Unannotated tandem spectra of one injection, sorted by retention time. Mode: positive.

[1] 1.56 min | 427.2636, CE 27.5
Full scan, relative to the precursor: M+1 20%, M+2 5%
idx	m/z	Rel. Int. %
1	427.268	100
2	299.148	1

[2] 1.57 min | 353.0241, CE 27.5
idx	m/z	Rel. Int. %
1	309.039	100
2	283.058	26
3	265.049	50
4	183.990	28
5	91.954	38

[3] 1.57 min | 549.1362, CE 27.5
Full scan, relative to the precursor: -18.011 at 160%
idx	m/z	Rel. Int. %
1	549.142	100
2	531.953	16
3	498.692	19
4	403.008	21
5	331.155	29
6	219.175	29
7	209.187	16
8	184.073	20
9	107.046	16
10	91.951	31
11	91.058	15
12	75.073	14

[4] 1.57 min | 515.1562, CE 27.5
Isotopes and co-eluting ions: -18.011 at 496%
idx	m/z	Rel. Int. %
1	410.476	34
2	104.892	27
3	91.951	100

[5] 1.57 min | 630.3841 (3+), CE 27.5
idx	m/z	Rel. Int. %
1	1836.775	100
2	627.054	86
3	480.848	77
4	421.570	96
5	378.513	75
6	243.423	61
7	164.317	64
8	160.732	50
9	157.327	48
10	133.086	69

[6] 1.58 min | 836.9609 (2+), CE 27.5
idx	m/z	Rel. Int. %
1	776.592	71
2	293.027	46
3	280.750	55
4	245.407	45
5	239.257	53
6	226.334	45
7	208.029	44
8	133.086	100
9	131.414	37

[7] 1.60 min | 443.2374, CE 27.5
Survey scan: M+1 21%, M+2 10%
idx	m/z	Rel. Int. %
1	443.241	100
2	165.849	6
3	91.949	14

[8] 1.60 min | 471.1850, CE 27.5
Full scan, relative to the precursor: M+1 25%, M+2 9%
idx	m/z	Rel. Int. %
1	471.192	2
2	253.101	16
3	252.094	4
4	237.106	5
5	235.091	100
6	219.175	60
7	203.118	2
8	161.072	3
9	146.060	7
10	120.082	7
11	70.065	3

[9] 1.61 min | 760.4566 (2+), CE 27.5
idx	m/z	Rel. Int. %
1	1430.445	9
2	1145.599	12
3	598.584	8
4	485.068	9
5	375.089	9
6	368.667	9
7	201.653	8
8	177.113	25
9	155.071	13
10	138.117	9
11	133.086	100

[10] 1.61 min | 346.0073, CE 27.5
idx	m/z	Rel. Int. %
1	302.032	100
2	291.974	48
3	232.062	78
4	205.997	31
5	115.123	45
6	113.902	30
7	91.952	44
8	71.058	30

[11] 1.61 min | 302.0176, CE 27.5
idx	m/z	Rel. Int. %
1	270.125	87
2	261.147	5
3	227.119	100
4	158.061	7
5	112.100	6

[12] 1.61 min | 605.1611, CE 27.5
idx	m/z	Rel. Int. %
1	605.168	100
2	199.944	14
3	194.094	10
4	185.784	11
5	91.951	31
6	89.060	16
7	64.934	9
8	58.068	8

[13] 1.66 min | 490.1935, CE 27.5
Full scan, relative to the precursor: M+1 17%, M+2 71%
idx	m/z	Rel. Int. %
1	150.907	52
2	141.805	42
3	91.955	97
4	91.949	100
5	70.625	38
6	67.828	39
7	54.870	43
8	51.852	44
9	51.718	33

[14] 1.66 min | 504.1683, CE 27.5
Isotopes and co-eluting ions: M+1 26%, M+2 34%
idx	m/z	Rel. Int. %
1	504.175	11
2	298.123	4
3	267.110	4
4	267.081	100
5	238.101	5
6	207.057	3
7	203.119	7
8	179.063	7
9	175.088	6
10	146.061	69
11	125.015	9
12	91.952	2

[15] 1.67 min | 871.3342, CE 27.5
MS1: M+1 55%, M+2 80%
idx	m/z	Rel. Int. %
1	871.344	100
2	789.043	11
3	726.321	13
4	377.198	9
5	174.075	10
6	133.087	26
7	99.904	9
8	91.950	13
9	89.060	61

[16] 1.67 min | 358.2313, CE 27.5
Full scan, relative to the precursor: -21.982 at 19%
idx	m/z	Rel. Int. %
1	358.236	100
2	317.059	3
3	310.041	2
4	231.099	2
5	144.160	2
6	91.951	4
7	58.000	1
8	55.008	1

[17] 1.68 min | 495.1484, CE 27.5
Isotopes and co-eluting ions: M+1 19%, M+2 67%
idx	m/z	Rel. Int. %
1	495.154	100
2	375.012	6
3	210.080	7
4	180.020	5
5	141.846	7
6	102.037	6
7	91.950	22
8	85.873	5

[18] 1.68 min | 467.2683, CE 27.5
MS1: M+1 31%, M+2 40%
idx	m/z	Rel. Int. %
1	391.792	21
2	313.719	23
3	295.845	21
4	271.316	25
5	131.872	20
6	124.094	21
7	99.052	23
8	91.950	100
9	54.049	18
10	51.919	19

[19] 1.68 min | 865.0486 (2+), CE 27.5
idx	m/z	Rel. Int. %
1	1180.788	50
2	985.029	46
3	777.971	51
4	728.750	52
5	565.416	46
6	554.584	43
7	345.591	32
8	275.161	33
9	267.169	40
10	177.114	31
11	157.056	28
12	140.896	26
13	133.086	100

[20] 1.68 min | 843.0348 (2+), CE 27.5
idx	m/z	Rel. Int. %
1	1651.637	83
2	1174.924	72
3	1037.798	72
4	444.321	67
5	343.040	58
6	231.925	57
7	206.201	49
8	169.904	40
9	157.864	50
10	133.086	100
11	119.761	33

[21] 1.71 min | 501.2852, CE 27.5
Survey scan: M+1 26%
idx	m/z	Rel. Int. %
1	501.291	100
2	283.123	46
3	265.113	24
4	219.175	79
5	167.094	12
6	139.099	12
7	122.072	13
8	117.039	8
9	91.951	16
10	59.923	7

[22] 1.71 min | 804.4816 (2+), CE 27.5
idx	m/z	Rel. Int. %
1	968.752	33
2	865.062	31
3	459.130	28
4	297.973	26
5	240.592	22
6	193.689	21
7	177.113	35
8	174.527	27
9	169.606	17
10	133.094	17
11	133.086	100
12	116.432	16
13	113.572	20

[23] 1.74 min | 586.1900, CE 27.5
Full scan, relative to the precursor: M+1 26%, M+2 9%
idx	m/z	Rel. Int. %
1	393.944	45
2	281.757	43
3	253.929	37
4	184.075	100
5	141.092	60
6	121.905	41
7	104.107	51
8	98.978	37
9	97.894	37
10	95.008	75
11	91.954	58
12	85.065	45
13	57.034	100
14	51.947	32

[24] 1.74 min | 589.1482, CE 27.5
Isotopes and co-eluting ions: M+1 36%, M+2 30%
idx	m/z	Rel. Int. %
1	589.155	100
2	553.176	8
3	490.938	6
4	416.242	8
5	161.114	9
6	91.952	18
7	82.034	7
8	65.040	5

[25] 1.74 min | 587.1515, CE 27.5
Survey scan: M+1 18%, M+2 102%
idx	m/z	Rel. Int. %
1	587.158	100
2	551.178	14
3	305.776	6
4	194.232	7
5	184.074	6
6	91.954	22

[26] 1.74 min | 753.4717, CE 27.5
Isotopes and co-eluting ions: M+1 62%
idx	m/z	Rel. Int. %
1	753.479	100
2	441.503	8
3	188.930	7
4	133.086	10
5	120.040	7
6	91.952	25
7	89.060	25
8	87.045	9

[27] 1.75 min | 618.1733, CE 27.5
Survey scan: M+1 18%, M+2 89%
idx	m/z	Rel. Int. %
1	412.213	62
2	407.365	61
3	224.949	62
4	199.934	58
5	180.835	62
6	179.062	67
7	164.958	54
8	93.011	95
9	91.949	81
10	89.060	100
11	73.980	50

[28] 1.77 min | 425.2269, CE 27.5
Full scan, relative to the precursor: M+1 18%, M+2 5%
idx	m/z	Rel. Int. %
1	425.233	100
2	210.251	32
3	184.101	25
4	114.866	33
5	97.957	23
6	91.951	37

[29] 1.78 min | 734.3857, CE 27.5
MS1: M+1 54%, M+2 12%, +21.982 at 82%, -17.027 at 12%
idx	m/z	Rel. Int. %
1	476.055	11
2	209.118	74
3	191.107	100
4	173.097	28
5	150.109	14
6	135.081	82
7	133.086	17
8	91.954	31
9	89.060	16
10	51.074	9

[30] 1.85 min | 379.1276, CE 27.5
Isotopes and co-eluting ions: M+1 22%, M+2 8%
idx	m/z	Rel. Int. %
1	309.171	100
2	151.973	63
3	91.953	87
4	78.081	53
5	75.958	54
6	70.895	54

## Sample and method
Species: Mus musculus
MS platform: Thermo Q Exactive Orbitrap
Material: blood plasma
Treatment: dimethyl fumarate
Medium: high-fat diet
This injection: chromatography: Reversed phase; Thermo Acclaim C30 (150 x 2.1mm,3um); sample source: Plasma; diet: HFD
Study: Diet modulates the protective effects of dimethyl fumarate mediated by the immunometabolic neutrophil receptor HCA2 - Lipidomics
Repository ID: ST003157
